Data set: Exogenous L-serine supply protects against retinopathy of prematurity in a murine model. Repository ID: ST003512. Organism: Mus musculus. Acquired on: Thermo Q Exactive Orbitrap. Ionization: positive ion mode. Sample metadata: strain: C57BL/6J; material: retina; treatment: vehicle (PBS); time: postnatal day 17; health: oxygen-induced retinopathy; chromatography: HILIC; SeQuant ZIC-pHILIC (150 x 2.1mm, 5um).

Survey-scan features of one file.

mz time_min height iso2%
74.0969 0.15 3.0e6 -
171.1485 0.15 5.5e5 -
233.9139 0.18 7.0e5 87
114.0913 0.24 7.7e5 -
98.0715 1.42 5.7e5 -
98.0715 1.76 2.7e6 -
101.0711 1.76 1.3e6 -
112.0870 1.76 7.4e5 -
73.0765 1.76 7.2e5 -
102.0664 1.76 7.1e5 -
87.0557 1.76 7.0e5 -
117.0658 1.76 6.3e5 -
110.0714 1.76 6.1e5 -
75.0558 1.76 5.6e5 -
114.0662 1.76 5.5e5 -
140.0814 1.76 5.2e5 -
99.0555 1.76 5.1e5 -
84.0560 1.76 4.9e5 -
128.0816 1.76 4.0e5 -
83.0608 1.76 4.0e5 -
89.0713 1.76 4.0e5 -
97.0763 1.76 3.7e5 -
137.0818 1.76 3.7e5 -
100.0508 1.76 3.2e5 -
113.0710 1.76 3.2e5 -
116.0818 1.76 3.2e5 -
91.0506 1.76 3.1e5 -
74.0605 1.76 3.1e5 -
126.0660 1.76 3.0e5 -
156.0762 1.76 3.0e5 -
103.0504 1.76 3.0e5 -
98.0714 1.93 1.5e6 -
140.0813 1.93 8.6e5 -
101.0711 1.93 8.2e5 -
112.0869 1.93 7.4e5 -
137.0817 1.93 6.0e5 -
110.0713 1.93 5.9e5 -
124.0868 1.93 5.7e5 -
122.0711 1.93 5.7e5 -
117.0657 1.93 3.9e5 -
128.0815 1.93 3.9e5 -
113.0709 1.93 3.4e5 -
154.0968 1.93 3.2e5 -
126.0659 1.93 3.2e5 -
97.0763 1.93 3.1e5 -
151.0972 1.93 2.9e5 -
146.9798 2.02 1.9e6 -
144.9817 2.29 4.2e6 -
98.0715 2.46 1.0e6 -
101.0711 2.46 5.9e5 -
73.0765 2.46 3.5e5 -
112.0870 2.46 3.2e5 -
122.0811 2.50 4.2e5 -
256.2625 2.59 3.5e5 -
165.0209 2.64 5.6e5 -
189.0571 2.66 4.4e5 -
880.5096 2.68 7.9e5 20
836.5415 2.70 3.1e5 9
471.1041 2.74 1.9e6 56
98.0716 2.74 1.4e6 -
101.0712 2.74 5.8e5 -
73.0766 2.74 4.2e5 -
112.0870 2.74 4.1e5 -
75.0558 2.74 2.9e5 -
172.1149 2.77 3.2e6 4
409.1823 2.77 3.1e6 15
878.5666 2.77 2.0e6 17
836.5196 2.77 5.0e5 14
338.3406 2.77 4.8e5 -
854.5666 2.77 3.0e5 20
832.5826 2.80 8.5e5 -
308.0427 2.80 5.2e5 42
301.2147 2.80 3.9e5 -
284.1881 2.80 3.9e5 -
730.5375 2.80 3.2e5 -
584.3962 2.80 3.2e5 -
806.5668 2.83 8.0e6 12
782.5674 2.83 3.1e6 16
764.5204 2.83 4.7e5 11
204.0869 2.83 4.6e5 8
284.2938 2.83 3.8e5 -
834.5982 2.85 4.9e6 14
732.5520 2.85 2.9e6 -
810.5983 2.85 2.1e6 13
758.5676 2.85 1.9e6 -
706.5364 2.85 1.8e6 -
452.3206 2.85 1.1e6 -
387.0100 2.85 9.2e5 46
285.2203 2.85 7.2e5 -
184.0728 2.85 7.2e5 -
427.0414 2.85 4.3e5 -
161.0957 2.85 3.1e5 -
223.9490 2.88 4.1e5 -
284.2363 2.88 3.6e5 -
393.2845 2.90 4.8e6 2
376.2580 2.90 3.8e6 2
342.9475 2.90 7.0e5 -
344.9457 2.90 3.0e5 -
149.0229 2.93 8.9e6 -
177.0541 2.93 2.8e6 -
